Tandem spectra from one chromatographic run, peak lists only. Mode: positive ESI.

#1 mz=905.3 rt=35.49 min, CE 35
very strong, over 60%: 887.3. medium, 5 to 25%: 869.4,886.7. weak, up to 5%: 675.2,758.2,774.3,816.3,834.3,842.0,859.5,860.5,877.4,888.2.

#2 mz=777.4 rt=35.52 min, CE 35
very strong, over 60%: 759.5,760.4. strong, 25 to 60%: 447.3,633.4. medium, 5 to 25%: 276.3,390.4,568.3,585.2,586.2,690.4,715.4,716.5,724.5,733.4,741.4,742.4,747.4,758.8.

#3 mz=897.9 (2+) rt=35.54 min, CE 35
very strong, over 60%: 777.5. strong, 25 to 60%: 690.5,1000.5. medium, 5 to 25%: 447.3,633.4,759.5,774.3,869.5,872.6,880.0,880.6,887.3,1003.6,1018.4,1087.5,1105.4,1330.5,1348.5.

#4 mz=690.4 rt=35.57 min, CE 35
very strong, over 60%: 655.4,672.4,673.4. strong, 25 to 60%: 447.3. medium, 5 to 25%: 276.2,390.3,471.2,498.2,516.2,611.3,628.5,629.4,633.4,637.4,645.8,646.5,654.5,671.6.

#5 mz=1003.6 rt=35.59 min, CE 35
very strong, over 60%: 777.3,985.5,986.5. strong, 25 to 60%: 690.4. medium, 5 to 25%: 390.3,447.3,633.6,759.5,760.5,811.3,812.5,890.7,941.6,942.7,959.5,967.7,968.6,984.3.

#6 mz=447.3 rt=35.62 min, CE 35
very strong, over 60%: 429.2,430.2. strong, 25 to 60%: 175.1,276.2,385.3,395.2,403.2,412.2. medium, 5 to 25%: 258.2,368.2,373.2,386.3,390.3,394.3,401.1,402.4,411.1,428.5.

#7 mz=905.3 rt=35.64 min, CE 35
very strong, over 60%: 887.3. medium, 5 to 25%: 869.4,886.6. weak, up to 5%: 758.3,774.2,791.0,816.4,834.3,838.4,841.9,859.3,860.3,877.4.

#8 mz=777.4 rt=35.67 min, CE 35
very strong, over 60%: 759.5,760.5. strong, 25 to 60%: 447.3,633.4,758.9. medium, 5 to 25%: 276.2,390.2,568.3,585.3,586.3,690.5,698.5,715.5,716.5,733.5,741.5,742.4,747.4.

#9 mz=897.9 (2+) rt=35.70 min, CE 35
very strong, over 60%: 777.5. strong, 25 to 60%: 690.4,879.9,1000.4. medium, 5 to 25%: 447.3,633.4,774.3,776.9,831.1,869.4,872.6,880.5,1003.6,1018.4,1087.5,1105.4,1330.5,1348.5.

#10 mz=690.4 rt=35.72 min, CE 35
very strong, over 60%: 655.3,672.5,673.4. strong, 25 to 60%: 447.3,671.9. medium, 5 to 25%: 276.2,390.3,498.3,499.3,516.2,611.4,628.4,629.5,633.4,637.5,645.6,646.4,654.2.

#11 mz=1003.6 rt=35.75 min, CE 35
very strong, over 60%: 777.4,985.7,986.6. strong, 25 to 60%: 690.5. medium, 5 to 25%: 447.3,633.5,759.5,760.4,811.3,812.5,829.5,856.5,890.6,941.8,959.6,967.5,968.5,985.0.

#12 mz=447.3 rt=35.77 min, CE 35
very strong, over 60%: 429.2. strong, 25 to 60%: 175.2,276.3,395.2,412.3,430.2. medium, 5 to 25%: 258.3,325.1,368.2,373.1,385.3,386.3,394.2,401.2,402.4,403.2,411.3,419.2.

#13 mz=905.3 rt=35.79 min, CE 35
very strong, over 60%: 887.4. medium, 5 to 25%: 842.0,869.3,886.6. weak, up to 5%: 675.3,747.2,758.3,774.3,790.8,816.3,834.3,860.2,877.3,882.4.

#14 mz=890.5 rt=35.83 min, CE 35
very strong, over 60%: 872.6. strong, 25 to 60%: 690.5,777.4,871.7,873.5. medium, 5 to 25%: 276.2,390.4,447.3,633.4,699.4,759.4,776.2,778.5,828.7,837.6,846.6,854.5,855.5.

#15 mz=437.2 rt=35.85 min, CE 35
very strong, over 60%: 409.4,419.1. strong, 25 to 60%: 249.1,267.2. medium, 5 to 25%: 156.0,221.2,251.2,324.2,342.9,352.1,391.2,392.3,393.0,401.1,408.8,418.4,420.1,437.0.

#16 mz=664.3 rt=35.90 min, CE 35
very strong, over 60%: 646.3,647.3. strong, 25 to 60%: 636.5,645.4. medium, 5 to 25%: 257.1,375.3,403.3,404.2,446.2,472.0,489.4,517.3,550.4,551.3,619.5,628.2,629.3,635.7.

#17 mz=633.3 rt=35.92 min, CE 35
very strong, over 60%: 615.3. strong, 25 to 60%: 614.4,616.4. medium, 5 to 25%: 276.3,373.3,390.3,447.3,538.8,554.4,571.3,572.4,587.0,589.3,590.3,596.7,597.5,598.4,613.0.

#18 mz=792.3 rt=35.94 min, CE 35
very strong, over 60%: 774.4. strong, 25 to 60%: 773.7. medium, 5 to 25%: 557.4,755.7,756.4,775.4. weak, up to 5%: 645.3,677.9,747.4,748.4,764.4,772.9.

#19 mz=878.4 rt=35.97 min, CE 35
very strong, over 60%: 860.4,861.4. strong, 25 to 60%: 765.5,850.6. medium, 5 to 25%: 551.4,650.4,664.4,692.4,748.4,761.5,763.5,764.8,779.4,832.3,833.4,842.1,843.4,859.5.

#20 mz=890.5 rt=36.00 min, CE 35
very strong, over 60%: 872.5,873.5. strong, 25 to 60%: 690.3,777.4,871.8. medium, 5 to 25%: 447.3,633.4,699.4,759.5,776.0,778.5,811.5,828.4,829.5,837.4,846.5,854.5,855.5.

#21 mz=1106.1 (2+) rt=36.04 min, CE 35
very strong, over 60%: 1087.5,1088.5. strong, 25 to 60%: 878.4,956.8,991.6,1069.4,1070.4,1089.5,1091.6,1220.6,1333.6,1432.7,1547.7,1548.9. medium, 5 to 25%: 779.5,1092.7,1334.6,1808.9.

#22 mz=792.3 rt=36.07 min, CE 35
very strong, over 60%: 774.4. strong, 25 to 60%: 773.7. medium, 5 to 25%: 756.1,775.4. weak, up to 5%: 557.3,628.3,645.1,746.2,757.1,764.2,772.3.

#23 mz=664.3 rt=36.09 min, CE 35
very strong, over 60%: 646.4,647.4. strong, 25 to 60%: 551.4,636.3,645.7. medium, 5 to 25%: 375.1,403.2,404.2,446.2,472.2,516.4,517.2,569.9,618.7,619.5,628.1,629.2,655.0.

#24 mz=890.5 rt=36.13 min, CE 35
very strong, over 60%: 872.6,873.5. strong, 25 to 60%: 690.4,777.4,871.8. medium, 5 to 25%: 447.3,633.4,655.3,699.3,759.5,778.4,811.6,828.4,829.5,837.4,846.6,854.4,855.4.

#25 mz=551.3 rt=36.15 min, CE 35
very strong, over 60%: 534.3. strong, 25 to 60%: 523.3,532.7,533.5. medium, 5 to 25%: 249.1,252.2,347.4,363.2,365.2,381.2,409.3,437.3,438.2,506.4,515.4,516.3. weak, up to 5%: 324.2,480.2.

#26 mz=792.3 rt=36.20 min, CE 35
very strong, over 60%: 774.4. strong, 25 to 60%: 773.6. medium, 5 to 25%: 756.0,775.5. weak, up to 5%: 557.4,628.3,645.4,670.0,677.9,721.1,756.7,764.2,772.0.

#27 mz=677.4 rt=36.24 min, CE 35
very strong, over 60%: 659.1,660.1. strong, 25 to 60%: 563.0,641.1. medium, 5 to 25%: 257.0,375.2,404.1,417.3,555.0,583.0,630.6,632.5,633.1,639.0,640.4,642.6,657.2,658.4.

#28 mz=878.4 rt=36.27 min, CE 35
very strong, over 60%: 860.5,861.5. strong, 25 to 60%: 765.4,850.6,859.6. medium, 5 to 25%: 551.3,579.1,650.3,664.5,692.3,747.3,761.4,763.6,779.3,833.5,842.3,843.4,849.9.

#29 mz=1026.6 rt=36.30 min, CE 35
very strong, over 60%: 749.3,1008.6. strong, 25 to 60%: 394.1,586.3,636.4,699.3,722.5,767.3,862.4,1007.5. medium, 5 to 25%: 439.1,502.3,507.3,618.1,620.3,654.4,704.4,731.6.

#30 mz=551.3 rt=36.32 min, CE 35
very strong, over 60%: 533.3,534.3. strong, 25 to 60%: 252.1,523.3. medium, 5 to 25%: 347.3,363.0,365.2,409.3,437.2,438.2,456.8,480.2,506.3,507.1,515.1,516.2,531.0,532.5.

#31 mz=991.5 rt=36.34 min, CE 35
very strong, over 60%: 878.7,973.5,974.5. strong, 25 to 60%: 946.4,963.6. medium, 5 to 25%: 692.5,763.3,777.3,805.5,860.4,861.3,862.4,876.8,878.0,892.5,955.1,956.4,972.8.

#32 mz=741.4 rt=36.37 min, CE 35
very strong, over 60%: 723.1,724.4. strong, 25 to 60%: 704.8. medium, 5 to 25%: 595.1,605.0,627.1,647.0,647.9,680.1,681.4,705.7,706.7,707.6,714.1,719.7,720.9,722.2,732.3.

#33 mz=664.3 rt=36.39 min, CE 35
very strong, over 60%: 645.9,646.7,647.5. strong, 25 to 60%: 551.2,636.3. medium, 5 to 25%: 375.2,403.5,404.4,446.1,472.2,500.0,517.3,550.0,570.0,571.1,619.4,628.2,629.3.

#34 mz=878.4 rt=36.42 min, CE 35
very strong, over 60%: 860.5,861.5. strong, 25 to 60%: 765.5,850.5,859.7. medium, 5 to 25%: 480.3,551.3,650.4,664.5,666.3,761.4,763.3,764.0,779.5,833.6,842.4,843.4,849.6.

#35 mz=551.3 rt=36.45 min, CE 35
very strong, over 60%: 533.2,534.3. strong, 25 to 60%: 252.1,523.3. medium, 5 to 25%: 324.1,347.2,363.1,381.2,437.2,438.2,456.9,506.2,507.2,515.0,516.2,531.0,532.4. weak, up to 5%: 365.3.

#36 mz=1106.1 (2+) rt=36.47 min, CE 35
very strong, over 60%: 1087.5,1088.6. strong, 25 to 60%: 779.4,878.5,991.6,1069.6,1070.5,1089.6,1091.5,1333.8,1432.7,1547.8. medium, 5 to 25%: 956.6,1092.5,1220.5,1334.8,1433.8,1548.8.

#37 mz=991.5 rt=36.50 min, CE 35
very strong, over 60%: 963.5,973.5,974.6. strong, 25 to 60%: 878.5. medium, 5 to 25%: 763.3,777.5,860.4,861.5,875.4,876.6,877.8,887.2,890.4,892.6,945.3,946.5,956.6,972.5.

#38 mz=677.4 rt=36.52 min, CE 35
very strong, over 60%: 659.2. strong, 25 to 60%: 465.2,660.4. medium, 5 to 25%: 239.1,404.1,417.3,447.3,450.2,563.1,583.0,633.0,634.0,641.1,642.3,648.4,649.5,656.9,658.3.

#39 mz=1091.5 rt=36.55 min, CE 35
very strong, over 60%: 1026.6. strong, 25 to 60%: 1027.6. medium, 5 to 25%: 798.4,862.4,863.5,927.3,1026.0,1072.4,1073.0,1073.6,1074.7. weak, up to 5%: 569.4,633.4,786.2,799.5,813.6,840.2,910.7.

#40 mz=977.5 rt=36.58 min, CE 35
very strong, over 60%: 913.5. medium, 5 to 25%: 633.5,862.5,958.8,959.7,960.5. weak, up to 5%: 569.4,637.5,654.3,700.6,701.4,718.4,749.9,750.6,767.4,798.7,813.7,831.4.

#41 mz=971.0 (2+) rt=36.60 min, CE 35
very strong, over 60%: 848.3,878.4,904.9,1120.5. strong, 25 to 60%: 839.8,896.0,896.6,950.3,953.7,991.6,1063.5,1548.7. medium, 5 to 25%: 664.4,779.4,821.2,887.5,890.9,1420.7.

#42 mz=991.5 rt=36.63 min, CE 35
very strong, over 60%: 878.5,973.4,974.5. strong, 25 to 60%: 963.6. medium, 5 to 25%: 664.3,692.4,761.3,763.4,860.5,861.4,876.6,877.8,892.5,925.1,927.6,946.5,956.5,982.3.

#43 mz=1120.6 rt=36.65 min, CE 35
very strong, over 60%: 1007.5,1102.6,1103.6. strong, 25 to 60%: 878.5,1092.5. medium, 5 to 25%: 551.3,765.4,860.3,906.6,989.4,990.5,991.6,1006.8,1021.6,1075.6,1084.4,1085.6,1101.9.

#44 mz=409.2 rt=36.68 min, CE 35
very strong, over 60%: 178.1,391.1,392.2. strong, 25 to 60%: 206.1,263.2. medium, 5 to 25%: 221.1,235.2,239.1,296.3,315.0,347.1,364.4,365.2,366.1,373.1,389.0,390.4,408.9.

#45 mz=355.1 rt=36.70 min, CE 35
very strong, over 60%: 267.0. strong, 25 to 60%: 337.0. medium, 5 to 25%: 284.4,285.1,311.2,327.0,336.1,338.1,339.1,354.9. weak, up to 5%: 232.9,268.2,291.1,295.1,309.3,310.4,319.0,326.1.

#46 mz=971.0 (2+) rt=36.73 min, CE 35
very strong, over 60%: 848.4,878.5,896.3,905.0,1120.5. strong, 25 to 60%: 839.9,950.5,953.8,991.6,1063.4,1548.7. medium, 5 to 25%: 664.4,779.5,821.3,887.4,890.9,1291.6,1420.7.

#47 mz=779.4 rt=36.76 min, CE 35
very strong, over 60%: 760.7,761.5,762.5. strong, 25 to 60%: 480.3,551.3,664.4,666.4,744.3,751.3. medium, 5 to 25%: 437.2,448.3,534.3,634.4,646.4,647.4,734.5,742.5,743.4.

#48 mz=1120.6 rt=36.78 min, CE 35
very strong, over 60%: 1007.5,1102.5,1103.6. strong, 25 to 60%: 1092.5. medium, 5 to 25%: 779.3,793.5,821.5,878.6,890.6,989.5,991.7,1005.6,1021.5,1074.6,1075.7,1084.4,1085.6,1101.3.

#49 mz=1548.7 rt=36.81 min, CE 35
very strong, over 60%: 1531.8. strong, 25 to 60%: 1530.8. medium, 5 to 25%: 878.2,1120.8,1176.9,1291.6,1402.7,1417.8,1435.3,1436.0,1449.8,1502.9,1503.8,1512.8,1513.8,1514.9,1520.7,1530.1.

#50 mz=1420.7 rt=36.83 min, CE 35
very strong, over 60%: 1402.7,1403.6. strong, 25 to 60%: 1307.6,1392.7. medium, 5 to 25%: 878.3,991.6,1120.7,1289.5,1290.5,1291.5,1321.6,1374.7,1375.7,1376.7,1384.7,1385.7,1386.8,1401.9.

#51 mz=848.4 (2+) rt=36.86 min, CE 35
very strong, over 60%: 829.7,830.7. strong, 25 to 60%: 825.9. medium, 5 to 25%: 711.8,726.4,733.3,734.0,753.7,774.3,777.5,783.2,800.1,804.1,811.6,812.4,828.1,831.7,834.6.

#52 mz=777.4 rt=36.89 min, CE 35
very strong, over 60%: 759.4. strong, 25 to 60%: 633.4,760.5. medium, 5 to 25%: 276.3,390.3,447.3,586.3,603.3,630.4,662.7,690.5,715.4,716.4,733.4,741.3,742.4,747.5,758.5.

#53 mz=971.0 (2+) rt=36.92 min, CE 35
very strong, over 60%: 848.5,878.5,896.3,905.0,1120.7. strong, 25 to 60%: 840.0,890.9,950.4,953.4,954.2,991.4,1063.6,1291.6,1548.6. medium, 5 to 25%: 779.4,821.3,839.4,1420.8.

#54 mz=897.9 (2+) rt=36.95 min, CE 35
very strong, over 60%: 777.4. strong, 25 to 60%: 447.3,690.4,778.4,879.9,1000.4. medium, 5 to 25%: 633.5,691.4,774.3,869.4,880.6,1001.5,1003.7,1018.4,1087.4,1330.4,1331.5,1348.4.

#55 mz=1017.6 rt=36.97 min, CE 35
very strong, over 60%: 999.0,999.8,1000.6. strong, 25 to 60%: 982.5,998.0. medium, 5 to 25%: 501.4,586.1,700.5,894.9,902.9,923.1,924.0,973.9,980.3,981.2,985.8,988.2,996.3.

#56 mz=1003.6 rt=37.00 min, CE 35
very strong, over 60%: 777.5,985.6,986.6. strong, 25 to 60%: 984.7. medium, 5 to 25%: 447.3,633.5,690.4,759.5,867.0,890.5,908.6,941.3,942.8,959.3,967.1,968.0,968.8,983.1.

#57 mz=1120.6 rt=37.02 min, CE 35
very strong, over 60%: 1007.5,1102.0,1102.8,1103.8. strong, 25 to 60%: 1092.6. medium, 5 to 25%: 821.5,860.4,878.4,934.3,973.6,989.5,991.5,1005.6,1006.8,1021.4,1083.8,1084.5,1085.6.

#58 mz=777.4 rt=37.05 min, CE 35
very strong, over 60%: 759.4,760.4. strong, 25 to 60%: 633.4,758.7. medium, 5 to 25%: 276.3,390.3,447.4,585.2,586.2,690.5,715.5,716.4,724.5,733.4,740.9,741.6,742.5,747.4.

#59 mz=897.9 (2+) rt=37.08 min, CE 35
very strong, over 60%: 777.5. strong, 25 to 60%: 690.4,880.2,1000.3. medium, 5 to 25%: 447.4,633.3,774.3,778.5,798.5,869.4,872.4,879.3,1003.6,1018.4,1087.6,1105.4,1330.5,1348.5.

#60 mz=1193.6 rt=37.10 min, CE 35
very strong, over 60%: 1175.5. strong, 25 to 60%: 1176.5. medium, 5 to 25%: 1061.6,1128.8,1157.6,1158.5,1165.6,1174.8. weak, up to 5%: 990.4,1056.9,1078.8,1129.8,1139.5,1147.7,1148.7,1149.7,1156.8,1164.8.

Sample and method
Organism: Homo sapiens
Mass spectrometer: Thermo LTQ XL
Treatment: exercise on treadmill
Fraction: gel slice 8
Material: sweat
Method: gel loaded with 175ug_Peptide
Run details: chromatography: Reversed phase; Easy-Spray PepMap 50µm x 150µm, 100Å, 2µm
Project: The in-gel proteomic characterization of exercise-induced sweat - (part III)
